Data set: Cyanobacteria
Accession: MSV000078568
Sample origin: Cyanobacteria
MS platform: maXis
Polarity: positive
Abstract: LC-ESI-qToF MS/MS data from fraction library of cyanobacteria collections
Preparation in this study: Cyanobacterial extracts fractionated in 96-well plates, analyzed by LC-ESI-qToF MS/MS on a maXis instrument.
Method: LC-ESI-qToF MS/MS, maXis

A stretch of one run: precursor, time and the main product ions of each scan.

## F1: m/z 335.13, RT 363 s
m/e | 335.12 | 295.10 | 125.09 | 183.02 | 333.24 | 160.13 | 232.93 | 107.97 | 328.10 | 126.13 | 301.07 | 333.17 | 168.09 | 263.09 | 258.29 | 304.12 | 331.21 | 121.04 | 207.10 | 262.11 | 335.23 | 335.24
relative abundance | 100 | 12 | 11 | 10 | 9 | 9 | 9 | 9 | 9 | 8 | 8 | 8 | 8 | 8 | 8 | 8 | 8 | 7 | 7 | 7 | 7 | 6

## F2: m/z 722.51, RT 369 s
m/e | 722.50 | 705.47 | 715.06 | 443.25 | 719.39 | 622.81 | 692.81 | 317.04 | 333.22 | 421.86 | 483.20 | 680.39 | 706.53 | 145.10 | 705.35 | 289.03 | 472.31 | 566.16
relative abundance | 100 | 79 | 59 | 54 | 54 | 52 | 51 | 49 | 49 | 49 | 49 | 49 | 48 | 47 | 45 | 43 | 40 | 40

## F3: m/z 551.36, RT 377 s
m/e | 551.35 | 303.14 | 549.23 | 491.73 | 532.39 | 465.25 | 520.20 | 283.02 | 498.50 | 423.93 | 462.42 | 532.49 | 174.07 | 341.03 | 437.25 | 480.11 | 241.13 | 287.15 | 383.09 | 434.90 | 127.04 | 466.26 | 199.10 | 463.32 | 493.08 | 549.00 | 169.08 | 188.08 | 518.65 | 526.99 | 527.99 | 551.07 | 340.67 | 412.97 | 215.09 | 227.12
relative abundance | 100 | 3 | 3 | 2 | 2 | 2 | 2 | 2 | 2 | 2 | 2 | 2 | 2 | 2 | 2 | 2 | 2 | 2 | 2 | 2 | 2 | 2 | 2 | 2 | 2 | 2 | 2 | 2 | 2 | 2 | 2 | 2 | 2 | 2 | 2 | 2

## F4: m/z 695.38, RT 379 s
m/e | 695.38 | 549.31 | 548.31 | 693.41 | 226.95 | 434.25 | 572.26 | 433.24 | 561.34 | 423.22 | 202.13 | 385.18 | 471.19 | 695.53 | 443.16 | 556.26 | 166.09 | 677.24 | 362.94 | 134.03 | 524.98 | 560.86 | 667.26 | 672.04 | 327.14 | 646.30 | 72.58 | 224.19 | 651.81 | 73.74 | 290.17 | 357.16 | 669.66 | 233.12 | 243.94 | 420.88
relative abundance | 100 | 13 | 13 | 10 | 8 | 8 | 8 | 7 | 7 | 6 | 6 | 6 | 6 | 6 | 6 | 6 | 6 | 6 | 5 | 5 | 5 | 5 | 5 | 5 | 5 | 5 | 5 | 5 | 5 | 5 | 5 | 5 | 5 | 5 | 5 | 5

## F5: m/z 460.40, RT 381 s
m/e | 460.40 | 419.18 | 199.09 | 276.91 | 371.90 | 127.03 | 163.15 | 372.33 | 133.09 | 377.20 | 144.10 | 188.06 | 305.10 | 398.17 | 183.04 | 232.04 | 385.26 | 390.57 | 229.07 | 251.10 | 186.08 | 247.20 | 458.35 | 119.05 | 401.23 | 426.05 | 187.04 | 378.50 | 436.99 | 420.19
relative abundance | 100 | 37 | 26 | 24 | 23 | 21 | 20 | 20 | 20 | 20 | 19 | 19 | 19 | 19 | 19 | 19 | 18 | 18 | 17 | 17 | 17 | 17 | 17 | 16 | 16 | 16 | 16 | 16 | 15 | 14

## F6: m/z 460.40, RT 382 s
m/e | 460.40 | 337.17 | 290.38 | 105.07 | 283.10 | 137.04 | 188.06 | 198.02 | 216.11 | 246.39 | 328.44 | 163.12 | 214.91 | 239.11 | 69.50 | 197.09 | 219.08 | 368.14 | 54.02 | 301.45 | 131.09 | 397.17 | 425.65 | 424.26 | 199.10 | 437.71 | 200.66 | 373.14 | 446.09 | 315.17
relative abundance | 100 | 45 | 44 | 38 | 37 | 35 | 35 | 35 | 35 | 35 | 35 | 34 | 34 | 34 | 34 | 32 | 32 | 31 | 30 | 30 | 29 | 29 | 29 | 27 | 26 | 26 | 25 | 25 | 25 | 20

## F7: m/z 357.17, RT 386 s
m/e | 267.14 | 268.13 | 288.92 | 357.16 | 285.15 | 249.24 | 323.16 | 126.90 | 216.92 | 229.08 | 102.08 | 223.55 | 317.88 | 344.59 | 145.10 | 278.61 | 290.60 | 113.02 | 268.31 | 188.69 | 209.05 | 245.12 | 333.73 | 314.32 | 220.94 | 314.38 | 151.20 | 254.28 | 267.06 | 343.17 | 214.13 | 237.22 | 269.14 | 329.14 | 223.06 | 326.17
relative abundance | 100 | 18 | 12 | 11 | 10 | 10 | 10 | 9 | 9 | 9 | 8 | 8 | 8 | 8 | 7 | 7 | 7 | 7 | 7 | 7 | 7 | 7 | 7 | 7 | 7 | 7 | 7 | 7 | 7 | 7 | 6 | 6 | 6 | 6 | 6 | 6

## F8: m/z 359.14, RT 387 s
m/e | 359.14 | 267.13 | 359.21 | 132.09 | 305.26 | 144.49 | 347.73 | 135.06 | 169.10 | 268.14 | 285.09 | 54.89 | 324.17 | 182.03 | 226.95 | 158.97 | 309.91 | 158.89 | 310.91 | 72.71 | 185.15 | 196.17 | 254.28 | 144.02 | 272.46 | 316.99 | 220.95 | 308.06 | 164.04 | 319.10 | 82.66 | 276.95 | 357.14 | 357.34 | 359.29 | 99.08
relative abundance | 100 | 15 | 8 | 7 | 7 | 7 | 7 | 7 | 6 | 6 | 6 | 6 | 6 | 6 | 5 | 5 | 5 | 5 | 5 | 5 | 5 | 5 | 5 | 5 | 5 | 5 | 5 | 5 | 5 | 5 | 5 | 5 | 5 | 5 | 5 | 5

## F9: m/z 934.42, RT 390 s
m/e | 934.41 | 934.59 | 916.39 | 736.24 | 733.32 | 834.33 | 349.22 | 879.04 | 535.14 | 339.16 | 468.18 | 778.73 | 844.72 | 922.43 | 563.27 | 501.27 | 892.37 | 917.40 | 456.85 | 569.19 | 612.05 | 692.97 | 833.37 | 863.73 | 873.41 | 178.05 | 747.23 | 809.63 | 192.96 | 705.27 | 776.27 | 633.22 | 872.41 | 465.26 | 603.23 | 661.27
relative abundance | 100 | 14 | 14 | 13 | 13 | 11 | 11 | 10 | 9 | 9 | 9 | 9 | 9 | 9 | 9 | 8 | 8 | 8 | 8 | 8 | 8 | 8 | 8 | 8 | 8 | 8 | 8 | 8 | 8 | 8 | 8 | 7 | 7 | 7 | 7 | 7

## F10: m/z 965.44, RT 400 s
m/e | 965.42 | 960.95 | 918.43 | 418.89 | 661.38 | 713.22 | 633.28 | 763.29 | 897.08 | 107.97 | 717.47 | 747.34 | 902.48 | 714.86 | 859.29 | 876.91 | 899.66 | 288.94 | 226.95 | 362.92 | 451.37 | 865.34 | 927.41 | 500.16 | 856.42 | 903.51 | 919.32 | 133.70 | 292.91 | 795.26 | 868.31 | 812.79 | 960.43 | 965.60 | 227.95 | 238.97
relative abundance | 100 | 27 | 27 | 23 | 20 | 20 | 19 | 19 | 19 | 19 | 19 | 18 | 18 | 18 | 18 | 18 | 18 | 18 | 17 | 17 | 17 | 17 | 17 | 16 | 16 | 16 | 16 | 16 | 16 | 16 | 16 | 16 | 16 | 16 | 15 | 15

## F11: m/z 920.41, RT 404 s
m/e | 789.98 | 920.39 | 453.95 | 243.95 | 677.98 | 833.54 | 175.04 | 920.49 | 838.97 | 411.20 | 864.20 | 292.16 | 375.00 | 815.01 | 160.12 | 637.12 | 920.63 | 712.74 | 853.73 | 720.34 | 725.26 | 822.84 | 762.97 | 808.98 | 917.43 | 611.31 | 630.12 | 411.93 | 491.28 | 189.06 | 563.02 | 651.27 | 733.36 | 822.31 | 784.35 | 854.18
relative abundance | 100 | 76 | 72 | 43 | 43 | 43 | 41 | 38 | 36 | 36 | 36 | 35 | 35 | 35 | 34 | 34 | 34 | 33 | 33 | 33 | 33 | 32 | 31 | 31 | 31 | 29 | 29 | 29 | 29 | 28 | 28 | 28 | 28 | 28 | 27 | 27

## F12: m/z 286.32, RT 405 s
m/e | 286.31 | 284.29 | 284.33 | 62.48 | 172.06 | 189.09 | 212.97 | 202.04 | 190.97 | 275.11 | 156.10 | 221.93 | 268.29 | 103.74 | 126.54 | 220.94 | 113.13 | 130.16 | 259.14 | 117.22 | 231.47 | 48.90 | 229.19 | 257.15 | 215.82 | 244.02 | 245.09 | 121.59 | 286.39
relative abundance | 100 | 13 | 6 | 6 | 5 | 5 | 5 | 4 | 4 | 4 | 4 | 4 | 4 | 4 | 4 | 4 | 4 | 4 | 4 | 4 | 4 | 4 | 4 | 4 | 3 | 3 | 3 | 3 | 3

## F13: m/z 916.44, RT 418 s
m/e | 916.43 | 235.75 | 642.25 | 789.99 | 823.86 | 200.13 | 332.22 | 507.14 | 701.19 | 850.66 | 916.37 | 226.96 | 819.36 | 881.57 | 916.49 | 213.12 | 913.54 | 137.13 | 380.16 | 702.57 | 441.16 | 231.06 | 386.24 | 533.27 | 913.83 | 467.35 | 562.35 | 811.36 | 867.91 | 912.47 | 677.97 | 913.46
relative abundance | 100 | 81 | 78 | 69 | 65 | 64 | 60 | 56 | 56 | 56 | 54 | 53 | 53 | 52 | 51 | 49 | 49 | 48 | 48 | 48 | 46 | 44 | 44 | 44 | 44 | 43 | 43 | 43 | 43 | 43 | 35 | 35

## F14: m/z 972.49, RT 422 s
m/e | 972.48 | 359.16 | 703.34 | 735.36 | 755.37 | 583.21 | 503.19 | 705.33 | 753.37 | 226.95 | 737.37 | 277.08 | 754.38 | 621.25 | 721.37 | 756.37 | 319.18 | 377.17 | 317.21 | 184.09 | 744.90 | 622.27 | 121.10 | 242.31 | 323.24 | 722.35 | 309.10 | 601.22 | 607.29 | 300.16 | 409.24 | 450.82 | 552.19 | 107.96 | 154.12 | 521.20
relative abundance | 100 | 27 | 22 | 21 | 17 | 16 | 13 | 13 | 12 | 11 | 10 | 10 | 9 | 9 | 8 | 8 | 8 | 7 | 7 | 7 | 7 | 7 | 7 | 7 | 7 | 7 | 7 | 6 | 6 | 6 | 6 | 6 | 6 | 6 | 6 | 6

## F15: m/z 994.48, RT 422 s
m/e | 994.46 | 775.36 | 994.55 | 777.35 | 776.36 | 675.29 | 857.27 | 226.95 | 778.37 | 321.23 | 673.27 | 964.37 | 676.26 | 207.10 | 931.27 | 991.43 | 693.34 | 314.13 | 655.10 | 992.56 | 242.10 | 189.09 | 203.11 | 473.03 | 670.99 | 963.07 | 632.23 | 776.44 | 246.14 | 651.92 | 749.33 | 761.19 | 397.08 | 501.95 | 584.91 | 641.26
relative abundance | 100 | 38 | 16 | 12 | 11 | 8 | 8 | 7 | 7 | 6 | 6 | 6 | 6 | 6 | 6 | 6 | 5 | 5 | 5 | 5 | 5 | 5 | 5 | 5 | 5 | 5 | 4 | 4 | 4 | 4 | 4 | 4 | 4 | 4 | 4 | 4

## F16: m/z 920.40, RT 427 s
m/e | 920.40 | 158.96 | 226.95 | 677.97 | 709.36 | 920.04 | 858.38 | 888.38 | 283.10 | 433.11 | 692.30 | 820.31 | 719.28 | 430.93 | 920.52 | 807.36 | 818.37 | 833.17 | 566.93 | 277.92 | 386.13 | 829.60 | 836.16 | 832.91 | 212.13 | 266.38 | 578.40 | 660.42 | 917.40 | 918.45 | 441.87 | 918.39 | 442.06 | 543.96 | 574.81 | 872.73
relative abundance | 100 | 13 | 11 | 10 | 9 | 9 | 9 | 8 | 8 | 8 | 8 | 8 | 8 | 8 | 8 | 8 | 8 | 7 | 7 | 7 | 7 | 7 | 7 | 7 | 6 | 6 | 6 | 6 | 6 | 6 | 6 | 6 | 6 | 6 | 6 | 6

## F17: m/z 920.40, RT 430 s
m/e | 920.40 | 790.00 | 841.20 | 874.36 | 338.09 | 747.33 | 753.23 | 905.39 | 918.46 | 902.39 | 288.92 | 677.98 | 888.49 | 918.37 | 275.25 | 437.18 | 277.16 | 843.85 | 786.30 | 483.15 | 487.17 | 655.31 | 536.84 | 781.23 | 842.93 | 322.98 | 296.16 | 596.90 | 688.84 | 882.61 | 916.51 | 360.22 | 759.37 | 866.73 | 682.97 | 785.16
relative abundance | 100 | 14 | 8 | 8 | 8 | 8 | 8 | 8 | 7 | 7 | 7 | 7 | 7 | 7 | 7 | 7 | 6 | 6 | 6 | 6 | 6 | 6 | 6 | 6 | 6 | 6 | 6 | 6 | 6 | 6 | 6 | 5 | 5 | 5 | 5 | 5

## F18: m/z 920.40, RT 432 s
m/e | 920.39 | 858.39 | 820.31 | 920.59 | 903.38 | 902.38 | 673.30 | 750.23 | 821.31 | 822.30 | 832.29 | 819.35 | 799.82 | 666.29 | 674.29 | 748.32 | 888.35 | 795.13 | 226.95 | 854.49 | 920.67 | 362.20 | 68.36 | 302.21 | 501.74 | 676.30 | 677.97 | 830.45 | 166.03 | 565.93 | 731.24 | 422.90 | 583.24 | 729.30 | 772.30 | 788.28
relative abundance | 100 | 6 | 5 | 4 | 3 | 3 | 3 | 3 | 3 | 3 | 3 | 3 | 2 | 2 | 2 | 2 | 2 | 2 | 2 | 2 | 2 | 2 | 2 | 2 | 2 | 2 | 2 | 2 | 2 | 2 | 2 | 2 | 2 | 2 | 2 | 2

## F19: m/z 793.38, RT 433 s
m/e | 793.37 | 775.36 | 691.30 | 692.31 | 138.74 | 522.12 | 687.77 | 67.30 | 703.70 | 641.75 | 569.34 | 742.78 | 774.40 | 709.95 | 579.35 | 146.10 | 226.95 | 688.79 | 496.80 | 515.18 | 661.84 | 685.79 | 443.19 | 292.89 | 776.36 | 292.96 | 475.00 | 625.35 | 141.05 | 319.77 | 350.91 | 376.18 | 738.54 | 793.49 | 269.16 | 349.18
relative abundance | 100 | 13 | 13 | 10 | 8 | 8 | 8 | 8 | 8 | 8 | 7 | 7 | 7 | 7 | 7 | 7 | 7 | 7 | 7 | 7 | 7 | 7 | 6 | 6 | 6 | 6 | 6 | 6 | 6 | 6 | 6 | 6 | 6 | 6 | 6 | 6

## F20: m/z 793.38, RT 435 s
m/e | 793.37 | 691.30 | 776.36 | 226.95 | 693.29 | 320.24 | 429.20 | 640.23 | 259.94 | 692.29 | 691.42 | 735.92 | 353.35 | 486.19 | 119.05 | 373.21 | 612.35 | 673.29 | 723.69 | 262.06 | 443.29 | 463.29 | 598.22 | 681.38 | 362.92 | 748.79 | 385.18 | 594.21 | 220.93 | 583.31 | 780.40 | 203.18 | 275.12 | 339.27 | 513.21 | 756.82
relative abundance | 100 | 11 | 10 | 10 | 9 | 8 | 8 | 7 | 7 | 7 | 6 | 6 | 6 | 6 | 6 | 6 | 6 | 6 | 6 | 6 | 6 | 5 | 5 | 5 | 5 | 5 | 5 | 5 | 5 | 5 | 5 | 5 | 5 | 5 | 5 | 5

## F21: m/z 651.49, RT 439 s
m/e | 337.24 | 235.13 | 338.24 | 236.13 | 234.12 | 319.22 | 339.24 | 649.43 | 313.95 | 123.04 | 256.56 | 508.34 | 124.05 | 278.86
relative abundance | 100 | 41 | 17 | 8 | 4 | 3 | 2 | 2 | 2 | 2 | 2 | 2 | 2 | 2

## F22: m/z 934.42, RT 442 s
m/e | 934.41 | 932.40 | 836.31 | 734.12 | 872.41 | 852.88 | 834.32 | 813.97 | 219.13 | 798.74 | 917.40 | 873.42 | 319.23 | 103.10 | 916.39 | 860.37 | 902.37 | 332.22 | 384.14 | 799.85 | 874.42 | 885.38 | 559.17 | 893.89 | 931.42 | 290.92 | 309.12 | 607.55 | 800.83 | 839.74 | 318.01 | 931.67 | 519.35 | 884.41 | 905.39 | 639.24
relative abundance | 100 | 7 | 7 | 7 | 6 | 6 | 6 | 6 | 5 | 5 | 5 | 5 | 5 | 5 | 5 | 4 | 4 | 4 | 4 | 4 | 4 | 4 | 4 | 4 | 4 | 4 | 4 | 4 | 4 | 4 | 4 | 4 | 4 | 4 | 4 | 3

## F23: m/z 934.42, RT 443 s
m/e | 934.41 | 916.40 | 226.95 | 849.33 | 932.40 | 898.40 | 733.31 | 833.38 | 834.24 | 194.13 | 917.41 | 660.26 | 371.16 | 881.35 | 753.76 | 870.71 | 352.12 | 545.21 | 836.30 | 319.24 | 686.42 | 700.82 | 875.43 | 895.76 | 468.70 | 911.29 | 353.09 | 719.32 | 720.86 | 514.37 | 922.50 | 877.28 | 905.42 | 931.51 | 934.71 | 659.30
relative abundance | 100 | 8 | 5 | 4 | 4 | 4 | 4 | 3 | 3 | 3 | 3 | 3 | 3 | 3 | 3 | 3 | 3 | 3 | 3 | 3 | 3 | 3 | 3 | 3 | 3 | 3 | 3 | 3 | 3 | 3 | 3 | 2 | 2 | 2 | 2 | 2

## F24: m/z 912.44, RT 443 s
m/e | 912.43 | 894.41 | 862.38 | 863.40 | 693.32 | 876.40 | 794.32 | 539.23 | 866.38 | 507.19 | 157.10 | 757.27 | 795.69 | 895.41 | 226.95 | 345.14 | 463.15 | 273.02 | 329.12 | 158.96 | 527.28 | 726.24 | 395.19 | 760.77 | 643.27 | 120.07 | 217.09 | 768.26 | 362.93 | 568.12 | 896.42 | 243.11 | 371.15 | 443.19 | 834.41 | 909.79
relative abundance | 100 | 25 | 23 | 17 | 15 | 13 | 13 | 12 | 12 | 12 | 11 | 10 | 10 | 10 | 10 | 9 | 9 | 9 | 9 | 8 | 8 | 8 | 8 | 8 | 8 | 8 | 8 | 8 | 8 | 8 | 8 | 7 | 7 | 7 | 7 | 7

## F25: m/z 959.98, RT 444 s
m/e | 936.41 | 902.44 | 937.43 | 903.43 | 956.46 | 880.47 | 226.95 | 300.19 | 884.42 | 905.44 | 493.26 | 698.30 | 745.32 | 915.40 | 940.44 | 105.33 | 788.26 | 946.42 | 269.45 | 375.13 | 158.97 | 472.18 | 433.16 | 518.19 | 904.47 | 235.13 | 740.35 | 835.39 | 885.44 | 359.03 | 477.19 | 581.27 | 689.27 | 886.39 | 886.51 | 309.12
relative abundance | 100 | 50 | 49 | 40 | 35 | 33 | 30 | 21 | 21 | 21 | 20 | 19 | 19 | 18 | 18 | 17 | 17 | 17 | 16 | 16 | 16 | 16 | 16 | 16 | 16 | 15 | 15 | 15 | 15 | 15 | 15 | 15 | 15 | 15 | 15 | 14

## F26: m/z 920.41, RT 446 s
m/e | 920.44 | 677.98 | 917.42 | 356.04 | 197.16 | 918.41 | 174.02 | 560.36 | 222.74 | 857.69 | 916.42 | 566.99 | 239.05 | 468.25 | 754.81 | 634.35 | 813.71 | 135.62 | 534.26 | 570.18 | 814.84 | 819.43 | 337.23 | 809.38 | 847.74 | 855.93 | 360.10 | 624.32 | 638.81 | 735.86 | 800.36 | 860.30 | 865.20 | 918.68 | 206.10 | 313.15
relative abundance | 100 | 41 | 41 | 40 | 39 | 34 | 34 | 33 | 32 | 29 | 29 | 29 | 26 | 26 | 25 | 25 | 24 | 24 | 24 | 24 | 24 | 24 | 23 | 23 | 23 | 23 | 22 | 22 | 22 | 22 | 22 | 22 | 22 | 22 | 22 | 22

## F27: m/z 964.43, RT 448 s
m/e | 964.42 | 962.40 | 903.43 | 880.45 | 959.96 | 362.94 | 960.60 | 655.28 | 919.74 | 439.13 | 804.36 | 872.75 | 197.11 | 372.16 | 433.16 | 444.19 | 556.79 | 594.28 | 936.43 | 294.94 | 409.16 | 828.99 | 949.41 | 960.33 | 213.53 | 422.25 | 660.31 | 846.44 | 185.09 | 424.89 | 720.87 | 904.24 | 944.45 | 948.53 | 195.08 | 280.14
relative abundance | 100 | 16 | 12 | 10 | 9 | 9 | 9 | 8 | 8 | 7 | 7 | 7 | 7 | 7 | 7 | 7 | 7 | 7 | 7 | 7 | 7 | 7 | 7 | 7 | 6 | 6 | 6 | 6 | 6 | 6 | 6 | 6 | 6 | 6 | 6 | 6

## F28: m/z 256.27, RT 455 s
m/e | 256.26 | 256.30 | 130.05 | 121.10 | 188.98 | 256.16 | 151.11 | 122.74 | 214.22 | 145.93 | 242.05 | 189.99 | 212.57 | 251.05 | 97.99 | 157.08 | 187.09 | 194.82 | 223.07 | 254.09 | 207.23 | 208.17 | 237.22 | 165.90 | 223.14 | 77.55 | 89.66 | 96.06 | 198.65 | 246.85 | 232.93
relative abundance | 100 | 11 | 7 | 7 | 6 | 6 | 6 | 6 | 5 | 5 | 5 | 5 | 5 | 5 | 5 | 5 | 5 | 5 | 5 | 5 | 5 | 5 | 5 | 4 | 4 | 4 | 4 | 4 | 4 | 4 | 4

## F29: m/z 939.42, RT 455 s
m/e | 936.41 | 935.41 | 937.41 | 934.41 | 918.40 | 919.40 | 873.42 | 939.40 | 917.40 | 734.31 | 836.33 | 735.31 | 835.35 | 936.56 | 765.25 | 834.37 | 673.29 | 736.33 | 874.41 | 717.30 | 892.41 | 936.25 | 674.29 | 916.40 | 659.28 | 293.05 | 888.39 | 891.37 | 318.02 | 733.30
relative abundance | 100 | 98 | 42 | 18 | 7 | 5 | 5 | 5 | 4 | 4 | 3 | 3 | 3 | 3 | 3 | 3 | 3 | 3 | 2 | 2 | 2 | 2 | 2 | 2 | 2 | 2 | 2 | 2 | 2 | 2

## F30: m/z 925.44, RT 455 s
m/e | 922.01 | 923.02 | 874.39 | 925.41 | 719.86 | 787.61 | 120.07 | 589.16 | 593.17 | 823.79 | 925.44 | 889.98 | 313.99 | 455.20 | 493.24 | 294.94 | 863.40 | 249.93 | 313.57 | 371.15 | 656.81 | 358.16 | 485.39 | 725.31 | 804.99 | 677.98 | 479.15 | 480.17 | 522.88 | 922.39 | 241.02 | 553.20 | 559.21 | 565.29 | 297.99 | 403.11
relative abundance | 100 | 37 | 14 | 10 | 10 | 9 | 9 | 9 | 9 | 9 | 9 | 9 | 9 | 8 | 8 | 8 | 8 | 8 | 8 | 8 | 8 | 8 | 8 | 8 | 8 | 7 | 7 | 7 | 7 | 7 | 7 | 7 | 7 | 7 | 7 | 7

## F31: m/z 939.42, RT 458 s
m/e | 936.41 | 935.41 | 937.41 | 934.41 | 918.39 | 875.41 | 939.40 | 874.40 | 904.40 | 917.39 | 905.40 | 733.30 | 873.42 | 899.39 | 842.35 | 919.40 | 903.38 | 735.31 | 835.36 | 151.85 | 157.08 | 834.36 | 876.43 | 934.65 | 248.14 | 705.32 | 736.31 | 749.35 | 816.37 | 840.43 | 254.29 | 582.31 | 867.68
relative abundance | 100 | 74 | 34 | 11 | 9 | 8 | 6 | 5 | 4 | 4 | 3 | 3 | 3 | 3 | 3 | 3 | 3 | 3 | 3 | 3 | 2 | 2 | 2 | 2 | 2 | 2 | 2 | 2 | 2 | 2 | 2 | 2 | 2

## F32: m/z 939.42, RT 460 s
m/e | 936.41 | 935.41 | 937.41 | 934.40 | 917.41 | 835.37 | 769.78 | 340.19 | 532.23 | 904.37 | 193.16 | 675.29 | 836.35 | 511.21 | 873.41 | 896.97 | 939.41 | 315.19 | 489.23 | 613.39 | 848.34 | 656.04 | 764.33 | 144.03 | 659.29 | 726.27 | 814.87 | 920.39 | 474.17 | 551.21 | 896.27 | 934.89 | 935.29 | 377.18 | 461.11 | 541.22
relative abundance | 100 | 71 | 40 | 10 | 10 | 9 | 6 | 6 | 6 | 6 | 5 | 5 | 5 | 5 | 5 | 5 | 5 | 5 | 5 | 5 | 5 | 4 | 4 | 4 | 4 | 4 | 4 | 4 | 4 | 4 | 4 | 4 | 4 | 4 | 4 | 4

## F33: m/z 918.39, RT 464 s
m/e | 914.43 | 918.37 | 916.43 | 915.42 | 362.92 | 790.09 | 763.34 | 874.33 | 226.95 | 814.55 | 265.07 | 431.63 | 371.16 | 818.73 | 144.51 | 376.94 | 227.95 | 577.88 | 307.91 | 677.30 | 182.14 | 517.21 | 574.84 | 918.32 | 677.98 | 897.44 | 433.94 | 709.34 | 421.12 | 585.38 | 252.14 | 345.23 | 873.71 | 266.04 | 378.96 | 814.32
relative abundance | 100 | 53 | 51 | 40 | 39 | 35 | 34 | 34 | 33 | 32 | 31 | 31 | 30 | 30 | 29 | 28 | 28 | 28 | 27 | 27 | 27 | 27 | 27 | 27 | 26 | 26 | 25 | 25 | 25 | 25 | 24 | 24 | 24 | 23 | 23 | 23

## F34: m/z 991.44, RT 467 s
m/e | 991.43 | 932.44 | 890.40 | 934.46 | 832.41 | 498.92 | 898.40 | 961.43 | 989.35 | 933.46 | 108.95 | 219.06 | 444.25 | 226.95 | 416.22 | 200.95 | 689.97 | 808.80 | 392.88 | 736.92 | 893.34 | 657.31 | 561.23 | 731.32 | 741.32 | 876.35 | 288.15 | 948.55 | 778.06 | 944.49 | 601.23 | 918.79 | 932.49 | 570.76 | 790.51 | 891.33
relative abundance | 100 | 17 | 13 | 13 | 13 | 12 | 12 | 12 | 11 | 11 | 11 | 11 | 11 | 10 | 10 | 10 | 10 | 10 | 9 | 9 | 9 | 9 | 8 | 8 | 8 | 8 | 8 | 8 | 8 | 8 | 8 | 8 | 8 | 8 | 7 | 7

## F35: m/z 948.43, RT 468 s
m/e | 948.43 | 930.40 | 886.39 | 226.95 | 580.79 | 781.36 | 849.34 | 287.04 | 946.34 | 886.43 | 238.11 | 888.45 | 873.36 | 720.73 | 899.41 | 916.37 | 948.83 | 633.23 | 792.28 | 330.08 | 917.40 | 927.47 | 574.20 | 746.89 | 849.39 | 829.72 | 237.10 | 299.20 | 730.29 | 931.41 | 945.44 | 870.42 | 881.37 | 903.45 | 929.52 | 932.42
relative abundance | 100 | 9 | 9 | 8 | 7 | 7 | 7 | 6 | 6 | 6 | 6 | 6 | 6 | 5 | 5 | 5 | 5 | 5 | 5 | 5 | 5 | 5 | 5 | 5 | 5 | 5 | 5 | 5 | 5 | 5 | 5 | 4 | 4 | 4 | 4 | 4

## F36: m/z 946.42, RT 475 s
m/e | 946.41 | 943.99 | 929.40 | 409.10 | 263.56 | 607.41 | 343.19 | 561.26 | 882.70 | 226.96 | 639.24 | 848.33 | 943.51 | 815.36 | 933.42 | 158.97 | 635.25 | 796.76 | 863.33 | 931.44 | 500.41 | 526.81 | 659.28 | 828.86 | 475.26 | 660.27 | 746.32 | 930.39 | 109.38 | 874.47 | 302.22 | 730.70 | 872.79 | 885.42 | 623.25 | 721.27
relative abundance | 100 | 19 | 17 | 12 | 12 | 10 | 9 | 9 | 9 | 9 | 8 | 8 | 8 | 7 | 7 | 7 | 7 | 7 | 7 | 7 | 7 | 7 | 7 | 7 | 7 | 7 | 7 | 7 | 7 | 7 | 6 | 6 | 6 | 6 | 6 | 6

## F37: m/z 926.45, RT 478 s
m/e | 926.44 | 922.01 | 923.01 | 880.45 | 649.33 | 908.43 | 359.15 | 675.30 | 876.41 | 299.14 | 363.15 | 877.40 | 239.03 | 909.44 | 661.30 | 693.31 | 924.01 | 826.37 | 198.98 | 172.02 | 770.30 | 862.44 | 395.18 | 878.41 | 409.19 | 481.13 | 625.27 | 226.95 | 601.29 | 858.39 | 489.18 | 644.28 | 398.19 | 158.97 | 924.42 | 539.22
relative abundance | 100 | 28 | 16 | 14 | 11 | 11 | 10 | 8 | 7 | 7 | 7 | 6 | 6 | 6 | 6 | 6 | 6 | 6 | 6 | 6 | 6 | 6 | 5 | 5 | 5 | 5 | 5 | 5 | 5 | 5 | 5 | 5 | 5 | 5 | 5 | 4

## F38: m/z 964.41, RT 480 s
m/e | 964.40 | 903.39 | 864.30 | 946.38 | 863.35 | 920.40 | 763.30 | 933.38 | 538.84 | 962.43 | 597.84 | 964.52 | 902.42 | 667.33 | 692.84 | 591.33 | 694.83 | 743.64 | 816.83 | 838.74 | 852.32 | 964.67 | 833.32 | 528.92 | 865.30 | 922.42 | 497.96 | 678.77 | 837.79 | 751.27 | 764.30 | 877.37 | 944.62 | 651.25 | 893.41 | 932.43
relative abundance | 100 | 8 | 8 | 8 | 8 | 7 | 6 | 6 | 5 | 5 | 5 | 5 | 5 | 4 | 4 | 4 | 4 | 4 | 4 | 4 | 4 | 4 | 4 | 4 | 4 | 4 | 4 | 4 | 4 | 4 | 4 | 4 | 4 | 4 | 4 | 4

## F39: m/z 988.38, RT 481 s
m/e | 988.36 | 972.35 | 970.35 | 940.33 | 928.36 | 970.66 | 971.36 | 715.22 | 716.23 | 926.36 | 953.32 | 956.33 | 540.09 | 771.25 | 729.33 | 697.24 | 988.15 | 601.11 | 927.38 | 738.19 | 521.93 | 593.65 | 687.17 | 887.83 | 816.38 | 841.34 | 986.59 | 656.10 | 661.14 | 839.26 | 548.84 | 679.25 | 713.23 | 739.21 | 856.24 | 891.24
relative abundance | 100 | 21 | 20 | 14 | 13 | 12 | 11 | 10 | 10 | 9 | 9 | 9 | 8 | 8 | 8 | 8 | 8 | 8 | 8 | 8 | 7 | 7 | 7 | 7 | 7 | 7 | 7 | 7 | 7 | 7 | 6 | 6 | 6 | 6 | 6 | 6

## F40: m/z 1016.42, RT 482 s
m/e | 948.42 | 949.43 | 950.43 | 951.43 | 926.38 | 927.38 | 1016.41 | 394.23 | 928.38 | 501.14 | 952.42 | 930.40 | 848.32 | 870.34
relative abundance | 100 | 59 | 26 | 15 | 8 | 8 | 7 | 3 | 3 | 3 | 3 | 2 | 2 | 2
